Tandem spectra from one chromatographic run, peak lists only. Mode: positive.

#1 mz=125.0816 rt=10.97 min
80.0508 26
84.9605 25
102.9525 10
125.0817 100

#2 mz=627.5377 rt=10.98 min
77.0416 8
81.0712 9
111.1249 11
203.1797 9
225.0338 8
283.2675 8
334.1324 8
341.3042 9
408.7396 8
527.4031 9
528.3813 13
607.9613 8
625.3876 9
627.5376 100

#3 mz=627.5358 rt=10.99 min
90.0590 13
97.0628 9
105.0711 8
119.0840 12
153.0866 11
339.2888 12
341.3262 9
351.6837 10
394.9668 9
472.2949 16
560.1337 14
612.6058 9
625.2542 14
627.5333 100

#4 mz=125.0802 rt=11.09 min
115.0288 31
125.0824 100

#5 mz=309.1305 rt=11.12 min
121.0293 15
127.1479 10
179.0531 20
184.0234 6
197.0476 14
198.1036 16
199.9304 18
242.8943 7
250.9404 11
266.8777 11
307.1419 9
309.1263 100

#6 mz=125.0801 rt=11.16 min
78.0351 18
83.0585 8
84.0666 16
111.9320 12
115.9633 62
116.9699 17
125.0783 100

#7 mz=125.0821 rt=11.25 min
84.0432 8
115.9632 28
116.9703 9
125.0819 100

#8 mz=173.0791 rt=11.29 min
91.0457 5
113.9277 9
133.9315 10
144.0876 10
173.0796 100

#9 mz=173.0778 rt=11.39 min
130.0591 13
133.9326 10
135.9629 11
154.9635 14
173.0775 100

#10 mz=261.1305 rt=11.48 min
161.0942 7
162.1000 10
168.0899 5
179.1093 6
204.0818 11
261.1285 100

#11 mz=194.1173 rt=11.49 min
107.0824 12
122.0860 13
135.0434 27
135.9705 11
151.0840 15
152.1200 6
165.0610 9
165.1031 6
175.0899 9
194.1159 100

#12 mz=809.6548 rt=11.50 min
125.0002 4
146.9820 3
184.0730 100
185.0782 4
264.2700 5
605.5543 3
627.5290 3
751.5266 4
809.6509 6

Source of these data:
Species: Mus musculus
MS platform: maXis
Health: autism spectrum disorder model
Project: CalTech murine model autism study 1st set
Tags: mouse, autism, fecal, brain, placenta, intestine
